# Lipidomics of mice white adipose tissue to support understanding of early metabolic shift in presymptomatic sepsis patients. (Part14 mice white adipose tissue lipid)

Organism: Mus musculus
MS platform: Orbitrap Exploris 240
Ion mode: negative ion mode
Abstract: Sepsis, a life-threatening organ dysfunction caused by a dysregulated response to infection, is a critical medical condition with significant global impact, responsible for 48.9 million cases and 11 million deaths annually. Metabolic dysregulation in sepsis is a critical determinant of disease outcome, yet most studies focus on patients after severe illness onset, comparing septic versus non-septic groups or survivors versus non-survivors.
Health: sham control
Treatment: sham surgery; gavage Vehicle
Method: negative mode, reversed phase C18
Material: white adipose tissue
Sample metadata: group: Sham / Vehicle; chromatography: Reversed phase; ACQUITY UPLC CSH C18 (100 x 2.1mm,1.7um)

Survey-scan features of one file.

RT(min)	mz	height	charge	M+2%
1.72	431.123	1.6e5	1	19
1.72	204.974	1.6e5	-	-
1.72	414.040	1.2e5	1	36
1.73	637.053	3.5e5	1	32
1.73	533.040	3.5e5	1	20
1.73	645.947	2.1e5	1	78
1.73	541.936	1.3e5	1	88
1.75	551.965	2.0e5	1	54
1.79	596.010	1.0e6	1	60
1.79	606.038	4.9e5	1	29
1.79	600.006	1.3e5	-	-
1.80	205.840	4.4e5	-	-
1.80	229.874	2.0e5	-	-
1.81	541.981	3.6e5	1	48
1.81	485.964	3.1e5	1	-
1.81	341.049	2.7e5	-	-
1.81	516.079	2.5e5	-	-
1.81	299.002	2.2e5	-	-
1.81	523.056	1.5e5	-	-
1.81	261.892	1.4e5	-	-
1.82	219.845	6.3e5	-	-
1.82	445.079	5.1e5	1	13
1.82	506.050	2.6e5	1	47
1.82	552.010	2.0e5	1	25
1.82	209.834	1.7e5	-	-
1.82	440.119	1.7e5	1	63
1.82	440.027	1.7e5	-	-
1.82	517.080	1.6e5	1	-
1.82	471.941	1.6e5	1	109
1.82	490.002	1.3e5	-	-
1.83	607.077	6.6e5	1	33
1.83	581.994	3.1e5	1	62
1.83	563.069	2.9e5	1	27
1.83	599.008	2.2e5	-	-
1.83	661.978	1.6e5	1	-
1.83	255.822	1.3e5	-	-
1.85	626.002	7.4e5	1	67
1.85	655.060	2.2e5	1	35
1.85	673.985	2.0e5	1	71
1.85	700.021	1.3e5	1	71
1.85	592.022	1.2e5	-	-
1.86	636.031	5.1e5	1	34
1.86	663.957	1.3e5	1	87
1.86	710.049	1.3e5	1	51
1.87	651.107	2.9e5	1	-
1.87	371.066	2.6e5	1	16
1.87	653.081	1.7e5	1	-
1.87	573.091	1.4e5	1	67
1.88	448.087	5.1e5	1	57
1.88	449.043	4.6e5	1	22
1.88	357.013	4.5e5	1	18
1.88	442.052	3.7e5	1	9
1.88	521.082	2.7e5	-	-
1.88	406.145	2.7e5	1	-
1.88	567.088	2.5e5	1	28
1.88	219.892	1.9e5	-	-
1.88	522.083	1.7e5	1	-
1.88	221.889	1.7e5	-	-
1.88	439.192	1.6e5	1	-
1.88	297.047	1.3e5	-	-
1.88	231.917	1.3e5	-	-
1.89	300.026	2.4e5	-	-
1.89	489.174	1.7e5	1	-
1.89	301.023	1.5e5	-	-
1.89	498.070	1.4e5	-	-
1.90	666.005	4.0e5	1	34
1.93	221.025	3.1e5	-	-
1.98	596.009	9.1e5	1	60
1.98	577.085	8.9e5	1	-
1.98	655.976	6.4e5	1	64
1.98	637.052	6.3e5	1	32
1.98	585.981	4.1e5	1	88
1.98	606.038	3.7e5	1	36
1.98	645.947	3.2e5	-	-
1.98	647.945	2.6e5	1	50
2.00	697.973	1.1e6	1	56
2.00	668.033	8.8e5	1	-
2.00	683.005	6.4e5	1	-
2.00	1050.169	2.3e5	1	-
2.00	365.884	1.4e5	-	-
2.01	695.976	9.4e5	1	-
2.01	722.009	7.0e5	1	34
2.01	371.066	6.8e5	1	-
2.01	299.026	6.6e5	-	-
2.01	721.012	5.5e5	-	-
2.01	678.062	5.4e5	-	-
2.01	693.034	3.6e5	-	-
2.01	694.109	2.1e5	-	-
2.01	695.031	1.9e5	-	-
2.01	687.017	1.8e5	-	-
2.01	508.121	1.7e5	-	-
2.02	658.004	5.5e5	1	-
2.02	1122.193	5.4e5	1	-
2.02	695.109	5.1e5	1	37
2.02	625.105	5.0e5	1	-
2.02	635.059	4.3e5	1	-
2.02	1158.169	3.3e5	1	-
2.02	738.016	3.0e5	1	-
2.02	681.025	2.9e5	-	-
2.02	570.846	2.5e5	-	-
2.02	606.139	2.4e5	-	-
2.02	625.031	2.3e5	-	-
2.02	1125.270	2.3e5	-	-
2.02	707.018	1.9e5	-	-
2.02	227.495	1.9e5	-	-
2.02	618.058	1.5e5	-	-
2.02	764.056	1.5e5	-	-
2.02	431.032	1.2e5	-	-
2.03	607.137	9.2e5	1	39
2.03	561.131	8.7e5	1	37
2.03	730.040	6.8e5	1	60
2.03	480.309	5.7e5	-	-
2.03	685.003	4.8e5	1	-
2.03	719.092	4.5e5	1	44
2.03	664.060	4.3e5	1	56
2.03	623.109	4.2e5	1	-
2.03	667.116	3.3e5	1	42
2.03	679.024	3.2e5	-	-
2.03	203.074	2.7e5	-	-
2.03	706.006	2.5e5	-	-
2.03	615.119	2.3e5	-	-
2.03	285.065	2.1e5	-	-
2.03	810.016	1.9e5	-	-
2.03	704.005	1.9e5	-	-
2.03	359.083	1.8e5	-	-
2.03	627.029	1.4e5	-	-
2.03	227.491	1.3e5	-	-
2.04	720.011	8.7e5	-	-
2.04	203.087	7.6e5	-	-
2.04	701.085	5.3e5	1	46
2.04	748.045	4.4e5	1	70
2.04	679.062	2.9e5	-	-
2.04	201.071	2.9e5	-	-
2.04	255.770	2.1e5	-	-
2.04	709.019	1.6e5	-	-
2.05	933.338	3.4e5	1	-
2.05	694.034	2.3e5	-	-
2.05	693.135	2.2e5	-	-
2.05	627.105	1.6e5	-	-
2.05	651.033	1.6e5	-	-
2.05	954.261	1.6e5	-	-
2.05	678.027	1.6e5	-	-
2.06	327.233	1.1e6	1	-
2.06	889.370	4.8e5	1	44
2.06	952.262	3.3e5	-	-
2.06	962.291	2.9e5	1	49
2.06	488.074	2.5e5	-	-
2.06	490.072	2.1e5	-	-
2.06	697.048	2.1e5	-	-
2.08	445.238	3.7e5	-	-
2.08	833.307	3.4e5	-	-
2.08	852.232	3.3e5	1	83
2.08	862.260	2.7e5	1	57
2.08	595.101	1.8e5	-	-
2.08	649.088	1.8e5	-	-
2.08	491.114	1.4e5	-	-
2.08	429.266	1.3e5	-	-
2.09	456.131	1.0e6	1	16
2.09	464.163	6.2e5	1	35
2.09	474.192	4.3e5	1	-
2.09	727.103	2.4e5	1	45
2.10	712.028	3.3e5	1	68
2.10	388.043	1.5e5	-	-
2.11	256.955	4.5e5	-	-
2.11	701.999	2.3e5	1	-
2.11	655.976	1.7e5	-	-
2.12	606.038	1.7e5	-	-
2.13	219.845	5.0e5	-	-
2.13	596.009	4.0e5	1	55
2.13	577.084	3.9e5	1	29
2.13	221.842	3.6e5	-	-
2.13	205.840	3.0e5	-	-
2.13	207.837	2.9e5	-	-
2.13	341.049	2.3e5	-	-
2.13	585.981	1.9e5	-	-
2.13	587.978	1.7e5	-	-
2.13	229.921	1.5e5	-	-
2.14	210.950	5.6e5	-	-
2.14	215.868	2.9e5	-	-
2.14	217.865	2.0e5	-	-
2.14	299.002	2.0e5	-	-
2.14	229.874	1.4e5	-	-
2.15	494.105	5.5e5	-	-
2.15	517.241	1.6e5	-	-
2.15	225.897	1.5e5	-	-
2.15	239.949	1.4e5	-	-
2.15	207.976	1.4e5	-	-
2.15	489.246	1.2e5	-	-
2.16	671.099	7.0e5	1	42
2.16	523.061	4.6e5	1	29
2.17	371.066	1.0e6	1	20
2.17	595.101	8.8e5	1	37
2.17	513.226	1.9e5	1	-
2.18	417.244	7.2e5	1	14
2.18	604.150	6.7e5	1	-
2.18	672.137	4.7e5	1	-
2.18	542.179	4.3e5	1	-
2.18	1358.055	4.0e5	1	-
2.18	683.504	3.7e5	1	-
2.18	751.513	3.3e5	-	-
2.18	740.124	2.3e5	-	-
2.18	734.106	1.9e5	1	-
2.18	310.931	1.8e5	-	-
2.18	1357.056	1.7e5	-	-
2.18	688.110	1.3e5	-	-
2.19	421.226	1.1e6	1	-
2.19	339.200	1.1e6	1	7
2.19	297.153	1.0e6	1	-
2.19	735.520	9.4e5	1	10
2.19	265.148	5.4e5	1	-
2.19	787.426	4.7e5	1	41
2.19	277.184	4.1e5	1	-
2.19	365.246	3.9e5	1	38
2.19	440.888	3.8e5	-	-
2.19	785.426	3.6e5	-	-
2.19	429.195	3.2e5	1	-
2.19	784.426	3.1e5	-	-
2.19	253.217	3.1e5	-	-
2.19	786.428	3.0e5	-	-
2.19	495.221	3.0e5	1	-
2.19	372.901	2.9e5	-	-
2.19	781.427	2.9e5	1	53
2.19	309.174	2.7e5	-	-
2.19	293.179	2.7e5	1	-
2.19	305.215	2.5e5	-	-
2.19	734.523	2.3e5	-	-
2.19	725.492	2.3e5	-	-
2.19	575.197	1.6e5	-	-
2.19	803.508	1.5e5	-	-
2.19	353.200	1.5e5	-	-
2.19	378.918	1.5e5	-	-
2.19	375.275	1.4e5	-	-
2.19	337.205	1.4e5	-	-
2.19	456.861	1.4e5	-	-
2.19	239.903	1.3e5	-	-
2.21	373.045	3.8e5	1	21
2.21	291.200	3.8e5	1	-
2.21	903.385	2.7e5	-	-
2.21	622.123	1.6e5	-	-
2.21	724.458	1.6e5	-	-
2.21	231.932	1.3e5	-	-
2.22	320.886	3.3e5	-	-
2.22	248.900	2.1e5	-	-
2.23	429.266	2.9e5	1	-
2.23	801.399	2.6e5	1	-
2.23	655.066	1.8e5	1	-
2.23	620.123	1.4e5	-	-
2.24	464.163	1.0e6	1	35
2.24	803.396	3.1e5	1	101
2.24	415.192	1.4e5	-	-
2.24	439.096	1.4e5	-	-
2.24	353.142	1.3e5	-	-
2.25	303.233	9.7e5	1	-
2.25	458.128	5.9e5	1	-
2.25	300.026	3.9e5	-	-
2.25	465.207	3.4e5	-	-
2.25	452.139	3.3e5	1	-
2.25	382.145	2.2e5	-	-
2.25	477.140	1.9e5	-	-
2.25	494.160	1.9e5	-	-
2.25	301.023	1.8e5	-	-
2.25	449.043	1.8e5	1	-
2.25	860.346	1.5e5	-	-
2.25	859.346	1.5e5	-	-
2.26	584.078	5.4e5	1	34
2.26	474.103	2.2e5	-	-
2.26	1044.171	1.7e5	1	-
2.26	476.100	1.7e5	-	-
2.26	484.132	1.3e5	-	-
2.27	666.005	7.5e5	1	36
2.27	637.048	5.5e5	1	40
2.27	494.105	4.8e5	1	-
2.27	717.104	4.2e5	1	48
2.27	466.071	3.3e5	-	-
2.27	414.059	3.2e5	-	-
2.27	431.033	3.0e5	-	-
2.27	464.074	2.6e5	-	-
2.27	416.056	2.5e5	-	-
2.28	655.976	7.6e5	1	69
2.28	707.076	4.6e5	1	73
2.28	680.058	2.8e5	1	-
2.28	645.948	2.4e5	1	81
2.28	225.897	2.0e5	-	-
2.28	517.240	1.5e5	-	-
2.28	599.059	1.4e5	-	-
2.28	502.137	1.3e5	-	-
2.28	711.076	1.3e5	-	-
2.29	785.092	8.3e5	1	-
2.29	816.021	4.8e5	1	60
2.29	734.095	4.3e5	1	38
2.29	493.242	2.6e5	1	-
2.29	537.114	2.4e5	1	35
2.29	573.088	2.1e5	1	49
2.29	299.002	1.9e5	-	-
2.29	239.949	1.5e5	-	-
2.29	229.921	1.4e5	-	-
2.29	600.109	1.3e5	1	31
2.30	651.105	1.1e6	1	13
2.30	682.035	6.9e5	1	27
2.30	805.993	6.6e5	1	85
2.30	219.845	5.6e5	-	-
2.30	210.950	5.3e5	-	-
2.30	256.955	5.0e5	-	-
2.30	787.067	4.4e5	1	63
2.30	670.030	4.1e5	1	-
2.30	215.868	2.7e5	-	-
2.30	683.059	2.6e5	1	39
2.30	217.866	2.1e5	-	-
2.30	797.962	2.1e5	1	33
2.30	701.982	2.0e5	1	76
2.30	795.964	1.5e5	1	-
2.31	672.005	9.8e5	1	71
2.31	653.079	7.8e5	1	43
2.31	221.842	3.6e5	-	-
2.31	663.973	3.1e5	1	-
2.31	207.837	2.6e5	-	-
2.31	661.979	2.4e5	1	-
2.31	480.150	2.1e5	-	-
2.31	341.049	1.9e5	-	-
2.31	691.952	1.7e5	-	-
2.31	229.874	1.7e5	-	-
2.31	693.950	1.5e5	1	-
2.31	261.892	1.2e5	-	-
2.32	205.840	2.5e5	-	-
2.32	234.761	1.3e5	-	-
2.32	516.128	1.3e5	-	-
2.36	549.090	8.7e5	1	-
2.36	594.014	7.7e5	-	-
2.36	533.117	7.7e5	1	-
2.36	645.991	7.3e5	-	-
2.36	551.010	3.9e5	-	-
2.39	223.028	1.1e6	-	-
2.39	418.071	9.5e5	-	-
2.39	201.071	7.9e5	-	-
2.39	227.494	7.2e5	-	-
2.40	219.892	7.6e5	-	-
2.40	696.364	5.2e5	-	-
2.41	291.200	1.2e6	-	-
2.41	444.068	1.1e6	-	-
2.41	379.158	8.6e5	-	-
2.41	398.131	7.7e5	-	-
2.41	239.949	7.7e5	-	-
2.41	288.936	6.8e5	-	-
2.41	959.659	5.8e5	-	-
2.41	221.025	5.2e5	-	-
2.41	221.889	4.5e5	-	-
2.41	353.200	4.3e5	-	-
2.42	235.926	1.2e6	-	-
2.42	464.154	1.1e6	1	72
2.42	491.189	1.0e6	-	-
2.42	293.179	9.3e5	-	-
2.42	474.184	7.7e5	-	-
2.42	539.149	5.8e5	-	-
2.42	229.920	5.2e5	-	-
2.42	305.216	4.3e5	-	-
2.42	372.901	4.2e5	-	-
2.42	1172.866	3.8e5	-	-
2.42	606.136	3.8e5	-	-
2.42	241.946	2.0e5	-	-
2.43	684.338	9.1e5	-	-
2.43	521.083	7.2e5	-	-
2.43	718.448	6.7e5	-	-
2.43	731.066	6.0e5	1	54
2.43	427.164	4.9e5	-	-
2.43	227.894	2.3e5	-	-
2.44	215.868	5.0e5	-	-
2.44	502.084	4.7e5	-	-
2.44	709.074	4.0e5	-	-
2.44	708.076	2.8e5	-	-
2.44	399.134	2.3e5	-	-
2.46	415.092	5.6e5	-	-
2.46	408.160	4.9e5	-	-
2.46	299.026	4.0e5	-	-
2.46	297.047	2.6e5	-	-
2.47	707.076	3.6e5	-	-
2.47	785.093	2.6e5	-	-
2.47	491.090	2.3e5	-	-
2.48	599.059	5.4e5	1	-
2.48	575.109	4.1e5	1	-
2.48	734.096	1.4e5	-	-
2.49	623.089	4.0e5	1	22
2.49	642.014	2.5e5	1	64
2.49	680.057	2.5e5	-	-
2.49	805.993	1.7e5	1	56
2.51	596.009	4.3e5	1	56
2.51	577.084	3.3e5	1	30
2.53	547.092	2.6e5	1	28
2.53	566.017	2.0e5	1	57
2.55	419.180	1.6e5	1	-
2.57	299.002	1.7e5	-	-
2.57	729.995	1.5e5	1	74
2.57	585.981	1.5e5	1	91
2.57	710.049	1.3e5	-	-
2.61	257.819	1.3e5	-	-
2.61	255.822	1.3e5	-	-
2.62	607.059	1.0e6	1	27
2.62	625.984	5.8e5	1	65
2.62	615.955	4.6e5	1	92
2.62	636.012	2.6e5	1	26
2.62	619.950	1.5e5	1	-
